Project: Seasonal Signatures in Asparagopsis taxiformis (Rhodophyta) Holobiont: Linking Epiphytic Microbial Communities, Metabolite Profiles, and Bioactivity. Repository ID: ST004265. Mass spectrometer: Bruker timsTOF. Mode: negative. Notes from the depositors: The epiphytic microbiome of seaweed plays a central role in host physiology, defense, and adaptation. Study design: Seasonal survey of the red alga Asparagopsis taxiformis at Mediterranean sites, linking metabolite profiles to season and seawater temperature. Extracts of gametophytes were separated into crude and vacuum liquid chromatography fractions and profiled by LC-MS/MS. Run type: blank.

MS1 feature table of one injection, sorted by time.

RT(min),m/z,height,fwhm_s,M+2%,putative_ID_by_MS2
6.21,444.9727,3.5e3,4,-,
6.21,380.9766,2.5e3,5,-,
6.24,285.2074,1.0e4,8,-,
6.24,307.1894,4.4e3,9,-,
6.24,394.8504,1.6e3,103,-,
6.26,206.1551,8.9e3,8,-,
6.30,235.1216,5.0e4,7,-,
6.30,221.1548,3.1e4,7,-,
6.30,292.1921,2.7e4,7,-,C17H26NO3-
6.30,328.1685,6.0e3,6,-,
6.30,338.1977,4.7e3,7,-,
6.30,352.2136,2.8e3,5,-,
6.30,207.1392,2.8e3,6,-,
6.30,314.1733,2.6e3,5,-,
6.30,546.8253,2.4e3,145,-,
6.30,355.1876,2.2e3,6,-,
6.30,204.9709,1.8e3,111,-,
6.34,188.9395,2.9e4,226,-,
6.36,310.8780,4.2e3,112,-,
6.38,270.9429,2.1e3,196,-,
6.38,290.1765,1.9e3,6,-,
6.42,371.2440,2.4e4,8,-,
6.42,277.1447,9.4e3,7,-,
6.42,393.2258,7.2e3,7,-,
6.42,499.1894,1.8e3,4,-,
6.44,249.1500,1.1e4,7,-,
6.44,506.8325,5.3e3,150,-,
6.44,350.8706,4.8e3,150,-,
6.45,408.8556,1.9e3,52,-,
6.47,400.8683,1.8e4,164,-,
6.47,312.9146,8.4e3,186,-,
6.47,522.8066,2.0e3,112,-,
6.49,456.8345,3.2e3,102,-,
6.51,273.1494,5.2e3,5,-,
6.51,416.8420,4.4e3,105,-,
6.51,145.9708,1.6e3,51,-,
6.52,317.1396,2.0e4,7,-,C18H21O5-
6.52,334.8967,1.9e4,185,-,
6.52,228.9321,1.9e4,207,-,
6.54,206.9502,1.2e4,225,-,
6.54,144.9756,8.3e3,56,-,
6.54,440.8607,7.8e3,117,-,
6.54,824.7243,1.6e3,45,-,
6.56,194.9060,1.8e3,156,-,
6.58,434.8551,1.8e3,56,-,
6.60,277.1842,3.4e4,11,6,
6.60,423.1410,1.8e3,6,-,
6.60,317.1770,1.7e3,8,-,
6.60,564.7916,1.6e3,52,-,
6.62,321.2049,5.0e3,8,-,
6.64,299.2228,1.0e4,7,-,
6.64,612.7970,3.7e3,57,-,
6.64,443.3018,1.7e3,6,-,
6.68,269.2125,4.9e3,8,-,
6.68,257.2125,2.8e3,10,-,
6.69,171.1390,7.7e3,7,-,
6.69,194.9060,1.8e3,156,-,
6.73,297.1533,1.7e4,11,-,
6.73,311.2232,1.8e3,12,-,
6.75,385.2590,3.6e3,12,-,
6.77,265.1482,3.9e5,6,4,
6.77,305.1406,1.8e4,6,-,
6.77,411.1049,1.4e4,6,-,
6.77,477.0766,8.9e3,6,-,
6.77,517.0692,8.5e3,7,-,
6.77,583.0411,6.5e3,7,-,
6.77,371.1125,5.1e3,6,-,
6.77,389.1228,4.7e3,6,-,
6.77,623.0337,3.9e3,6,-,
6.77,350.1261,2.9e3,5,-,
6.77,387.1437,2.8e3,6,-,
6.84,395.2444,6.3e3,6,-,
6.84,298.2393,1.7e3,7,-,
6.85,291.2001,1.7e4,12,-,
6.85,315.2544,8.4e3,16,-,
6.85,246.9428,1.8e3,120,-,
6.87,434.8557,1.7e3,10,-,
6.87,824.7253,1.6e3,51,-,
6.89,327.2177,1.9e3,8,-,
6.89,348.2215,1.6e3,4,-,
6.96,294.9042,1.6e4,192,-,
6.96,144.9756,6.5e3,57,-,
6.96,594.9632,3.8e3,6,-,
6.96,244.9061,3.5e3,183,-,
6.98,376.9071,2.2e3,195,-,
7.00,311.1691,3.2e4,10,-,
7.01,313.2388,1.1e4,7,-,
7.01,335.2209,4.9e3,9,-,
7.03,274.1816,1.1e4,7,-,
7.07,309.1743,1.4e5,7,-,
7.07,349.1670,6.0e3,6,-,
7.07,455.1309,5.9e3,5,-,
7.07,293.2102,3.8e3,17,-,
7.07,561.0951,3.5e3,5,-,
7.07,521.1031,2.8e3,5,-,
7.07,627.0670,2.4e3,5,-,
7.11,305.2160,9.6e3,13,-,
7.11,199.1704,3.5e3,8,-,
7.13,428.8129,2.1e3,129,-,
7.15,494.7855,1.7e3,126,-,
7.15,257.2125,1.6e3,8,-,
7.18,185.1551,2.3e3,6,-,
7.20,353.2009,6.2e4,6,-,
7.20,393.1929,3.1e3,5,-,
7.20,499.1581,2.7e3,5,-,
7.20,194.0825,2.6e3,6,-,
7.22,271.2282,2.2e4,17,-,
7.22,204.9707,1.6e3,7,-,
7.24,473.2828,8.3e3,7,-,
7.26,325.1847,3.1e4,10,-,
7.28,397.2269,2.1e4,6,-,
7.32,293.1788,1.7e4,7,-,
7.32,441.2531,7.2e3,6,-,
7.36,485.2792,3.0e3,5,-,
7.38,319.2310,4.2e3,10,-,
7.41,327.2545,2.2e3,5,-,
7.44,293.2122,1.8e3,12,-,
7.48,285.2441,4.7e3,15,-,
7.48,322.8485,2.6e3,109,-,
7.48,270.2158,2.1e3,22,-,
7.48,434.8560,1.7e3,58,-,
7.52,339.2003,2.4e4,11,-,
7.52,204.9135,4.1e3,226,-,
7.55,269.2125,1.1e4,23,-,
7.57,653.3019,5.7e3,5,-,
7.60,355.2495,2.8e3,7,-,
7.62,337.2058,7.1e3,6,-,
7.62,225.1864,3.5e3,5,-,
7.64,145.9708,1.7e3,66,-,
7.66,199.1706,3.5e4,5,-,
7.66,286.8910,3.4e3,109,-,
7.68,388.8205,3.3e3,144,-,
7.70,118.9519,3.2e3,98,-,
7.70,392.8556,2.8e3,146,-,
7.73,295.2282,5.5e3,12,-,
7.73,256.9271,1.7e3,86,-,
7.75,473.2827,4.8e4,6,6,
7.75,381.2320,3.7e3,6,-,
7.81,283.2282,4.3e3,27,-,
7.82,180.9262,2.0e3,118,-,
7.84,263.1657,3.2e3,5,-,
7.87,321.2109,4.9e3,5,-,
7.91,233.1550,5.8e3,6,-,
7.93,299.2597,8.7e3,10,-,
7.93,352.8628,4.1e3,162,-,
7.94,238.8920,5.0e3,139,-,
7.96,101.0609,1.8e3,7,-,
7.98,205.1598,3.0e4,6,-,
7.98,145.0507,5.5e3,8,-,
7.98,282.8561,5.0e3,97,-,
7.98,156.9550,2.3e3,110,-,
8.01,225.1860,6.9e4,6,-,
8.01,214.1896,6.0e3,14,-,
8.03,246.8985,3.5e3,119,-,
8.05,297.2437,6.1e3,29,-,
8.05,190.9551,2.5e3,103,-,
8.05,146.9661,1.9e3,78,-,
8.08,260.8741,6.3e3,114,-,
8.12,213.1861,4.3e4,14,-,
8.14,119.9471,2.5e3,78,-,
8.19,299.2022,5.4e3,6,-,
8.27,251.2021,5.9e3,8,-,
8.29,255.2333,3.6e4,10,-,
8.29,250.1453,1.2e4,6,-,
8.29,221.1548,1.8e3,10,-,
8.32,205.1599,1.7e5,7,-,
8.39,291.1971,3.8e3,7,-,
8.39,134.9732,3.4e3,121,-,
8.43,239.2020,4.5e4,8,-,
8.43,313.2753,6.7e3,8,-,
8.43,655.4438,2.6e3,13,-,
8.57,227.2019,4.3e5,6,1,
8.57,557.4972,1.5e4,6,-,
8.57,295.1894,7.8e3,6,-,
8.57,267.1946,5.9e3,6,-,
8.57,373.1586,3.1e3,5,-,
8.57,345.1719,3.0e3,6,-,
8.57,335.1819,2.9e3,6,-,
8.57,351.1765,2.6e3,6,-,
8.57,309.2047,2.4e3,5,-,
8.57,354.3463,2.0e3,54,-,
8.57,439.1305,1.8e3,5,-,
8.59,469.2385,1.9e3,54,-,
8.63,343.2674,1.7e3,34,-,
8.63,413.2703,1.6e3,27,-,
8.65,281.2489,6.1e3,17,-,
8.67,429.2471,3.2e3,74,-,
8.67,171.1030,1.7e3,4,-,
8.69,162.9677,1.9e3,49,-,
8.72,306.1996,2.8e3,31,-,
8.76,369.2812,5.2e3,65,-,
8.76,696.6147,1.9e3,91,-,
8.78,305.1977,1.1e4,35,-,
8.83,253.2175,1.6e5,7,-,
8.83,484.3054,9.9e3,7,-,
8.83,604.4617,4.5e3,11,-,
8.83,321.2051,4.2e3,6,-,
8.83,293.2099,2.7e3,6,-,
8.83,370.2840,1.7e3,43,-,
8.85,369.3011,1.7e4,12,-,
8.85,583.5126,4.7e3,7,-,
8.85,405.2863,1.8e3,116,-,
8.88,590.4458,2.5e3,13,-,
8.90,239.0601,3.2e3,6,-,
8.93,391.2442,3.4e3,18,-,
8.96,353.3065,2.1e4,8,-,
8.96,534.3029,7.6e3,8,-,
8.96,429.2194,4.1e3,18,-,
8.96,401.2341,3.1e3,15,-,
8.96,635.5416,2.4e3,12,-,
8.96,433.3328,2.2e3,13,-,
8.96,447.1875,1.8e3,10,-,
8.96,341.2676,1.6e3,6,-,
8.98,283.2645,7.5e5,15,2,
8.98,613.5600,2.8e4,15,16,
8.98,351.2520,1.7e4,16,-,
8.98,323.2572,1.1e4,15,-,
8.98,365.2657,6.4e3,46,-,
8.98,589.5177,3.9e3,10,-,
8.98,407.2413,3.4e3,6,-,
8.98,423.3849,1.8e3,14,-,
8.98,691.5358,1.6e3,13,-,
8.98,419.2385,1.6e3,10,-,
9.00,241.2176,1.6e5,9,2,
9.00,341.2233,7.4e3,16,35,
9.00,571.5125,6.9e3,9,-,
9.00,309.2052,4.6e3,7,-,
9.00,757.6562,2.1e3,13,-,
9.00,405.2600,2.0e3,15,-,
9.00,281.2105,1.8e3,11,-,
9.00,387.2468,1.7e3,81,-,
9.03,381.2154,2.6e3,13,-,
9.03,389.2298,1.9e3,12,-,
9.05,669.4581,9.2e3,10,-,
9.05,381.3377,1.9e3,37,-,
9.05,332.2902,1.7e3,59,-,
9.07,691.2867,2.9e3,37,-,
9.10,465.2241,1.8e3,62,-,
9.10,366.1656,1.6e3,53,-,
9.12,666.2392,1.8e3,36,-,
9.12,213.1862,1.6e3,31,-,
9.14,329.2883,1.4e5,72,5,
9.14,279.2332,1.9e4,7,-,
9.14,269.2488,6.8e3,11,-,
9.17,351.2910,9.6e3,7,-,
9.17,690.2833,8.5e3,40,-,
9.17,467.2313,3.2e3,98,-,
9.17,357.3196,2.0e3,79,-,
9.19,313.0789,2.0e4,8,15,
9.19,165.0412,8.0e3,8,-,
9.19,239.0600,4.8e3,8,-,
9.19,309.2803,3.2e3,22,-,
9.19,387.0978,2.8e3,8,-,
9.19,475.2525,2.2e3,65,-,
9.24,267.2334,2.1e4,13,-,
9.24,454.3983,1.9e3,24,-,
9.24,221.1549,1.6e3,11,-,
9.26,341.3065,6.8e3,7,-,
9.26,397.2758,3.4e3,53,-,
9.26,395.3162,2.3e3,6,-,
9.29,409.2649,4.7e3,67,-,
9.29,681.2974,4.2e3,6,-,
9.29,468.2887,2.2e3,59,-,
9.29,343.2679,1.6e3,18,-,
9.31,341.2703,3.9e3,7,-,
9.36,407.2655,4.2e4,68,-,
9.36,467.2866,5.0e3,68,-,
9.38,527.3958,2.9e3,9,-,
9.38,162.9827,1.8e3,6,-,
9.41,255.2330,1.3e6,8,2,
9.41,585.5278,7.5e4,8,11,
9.41,323.2205,2.2e4,8,-,
9.41,313.1917,1.1e4,8,-,
9.41,295.2259,7.5e3,8,-,
9.41,658.2772,5.9e3,15,-,
9.41,315.1888,3.4e3,7,-,
9.44,729.6245,7.0e3,8,-,
9.44,666.3022,5.2e3,22,-,
9.44,590.4463,4.6e3,7,-,
9.44,337.2357,4.0e3,8,-,
9.44,516.2882,3.0e3,26,-,
9.44,447.2376,2.2e3,40,-,
9.47,443.2421,3.2e4,39,44,
9.47,676.2726,1.3e4,42,32,
9.47,369.3006,7.7e3,11,-,
9.47,441.2627,2.6e3,101,-,
9.47,668.3160,2.3e3,38,-,
9.47,643.5749,1.7e3,49,-,
9.50,375.2936,1.1e5,28,5,
9.50,686.3081,9.6e4,21,6,
9.50,389.3093,5.3e4,39,6,
9.50,383.3165,1.6e4,11,-,
9.50,700.3234,8.2e3,23,-,
9.50,367.2621,1.7e3,37,-,
9.50,391.0211,1.6e3,14,-,
9.53,453.2708,3.2e4,37,12,
9.53,408.2676,1.3e4,67,-,
9.55,611.5428,5.0e3,8,-,
9.55,456.2731,3.8e3,8,-,
9.55,626.2711,3.2e3,18,-,
9.55,437.3995,1.8e3,11,-,
9.55,114.9341,1.6e3,77,-,
9.57,281.2488,1.1e5,8,-,
9.57,349.2362,3.3e3,6,-,
9.63,669.4587,2.1e3,8,-,
9.67,425.3636,1.8e4,21,-,
9.71,269.2489,4.3e4,8,-,
9.71,337.2364,1.6e3,6,-,
9.73,223.0284,2.0e3,23,-,
9.73,387.0970,1.9e3,14,-,
9.77,239.0600,1.0e4,14,-,
9.79,165.0411,4.8e3,17,-,
9.79,313.0789,4.1e3,14,-,
9.79,351.2522,3.6e3,10,-,
9.79,406.2785,2.4e3,5,-,
9.83,381.3374,1.6e3,16,-,
9.88,297.2803,2.1e4,10,-,
9.90,658.2767,2.1e3,13,-,
9.96,683.4754,2.1e3,9,-,
10.01,339.3271,3.1e4,18,-,
10.01,383.3167,1.1e4,11,-,
10.05,516.2880,4.7e3,15,-,
10.05,669.4584,1.5e3,5,-,
10.07,700.3241,1.1e4,15,-,
10.07,676.2788,1.0e4,17,40,
10.07,666.3019,3.0e3,20,-,
10.07,703.2990,2.1e3,14,-,
10.07,496.2824,1.9e3,13,-,
10.09,686.3083,1.9e5,15,5,
10.09,295.2645,5.0e4,6,-,
10.09,312.2918,5.4e3,18,-,
10.09,391.0212,4.6e3,15,-,
10.09,736.2884,2.8e3,5,-,
10.09,476.2755,2.3e3,14,-,
10.09,556.3021,1.6e3,9,-,
10.12,720.2936,6.6e3,11,-,
10.12,409.3110,6.0e3,8,-,
10.12,640.3029,3.0e3,15,-,
10.12,144.9918,1.8e3,57,-,
10.12,328.2866,1.7e3,5,-,
10.16,369.3012,5.1e3,9,-,
10.20,313.0789,8.7e3,6,-,
10.20,626.2710,4.4e3,9,-,
10.20,162.9824,3.1e3,7,-,
10.22,915.5976,2.9e3,16,-,
10.29,112.9857,5.8e4,132,-,
10.29,718.2782,4.8e3,9,-,
10.29,456.2737,2.7e3,6,-,
10.29,681.4115,2.0e3,10,-,
10.32,283.2643,7.8e5,7,2,
10.32,126.9050,1.1e5,166,-,
10.32,613.5593,1.4e4,7,-,
10.32,351.2517,1.1e4,7,-,
10.32,757.6554,7.3e3,7,-,
10.32,341.2230,5.7e3,7,-,
10.32,462.3584,4.7e3,9,-,
10.32,379.2516,1.9e3,6,-,
10.36,697.4891,4.1e3,9,-,
10.36,115.9207,1.6e3,19,-,
10.39,668.3176,2.2e3,10,-,
10.41,654.3017,5.7e4,7,-,
10.41,162.9824,2.4e4,9,-,
10.41,534.3023,6.6e3,6,-,
10.41,341.0046,2.1e3,18,-,
10.41,309.2803,2.0e3,6,-,
10.48,220.1470,1.8e3,57,-,
10.48,357.3197,1.6e3,33,-,
10.51,397.3321,5.5e4,10,4,
10.51,239.0598,1.8e4,8,-,
10.51,387.0970,1.4e4,8,-,
10.51,166.0411,4.1e3,8,-,
10.51,144.9649,1.9e3,137,-,
10.51,507.4786,1.7e3,13,-,
10.54,165.0408,3.0e4,8,-,
10.54,313.0787,1.8e4,8,-,
10.57,654.3016,5.8e4,8,6,
10.57,484.3051,4.2e4,8,-,
10.57,359.0147,4.2e3,6,-,
10.57,102.9569,2.3e3,100,-,
10.60,678.2767,1.8e3,15,-,
10.62,409.4050,3.6e3,78,-,
10.62,409.3682,2.1e3,32,-,
10.62,677.2808,1.9e3,15,-,
10.65,687.3113,2.6e4,17,-,
10.65,736.2889,3.9e3,8,-,
10.65,607.4580,2.8e3,26,-,
10.65,553.4929,2.2e3,11,-,
10.65,391.0210,1.9e3,13,-,
10.67,311.2956,6.8e4,10,-,
10.70,439.3793,1.4e4,19,-,
10.70,130.9442,6.9e3,74,-,
10.70,465.4312,4.2e3,14,-,
10.70,395.3892,4.0e3,42,-,
10.70,692.2633,3.0e3,11,-,
10.73,720.2946,9.4e3,20,-,
10.73,450.2962,9.0e3,84,-,
10.73,815.5882,5.4e3,26,-,
10.73,368.3615,4.5e3,19,-,
10.76,453.3950,4.6e4,16,6,
10.76,337.3119,6.9e3,11,-,
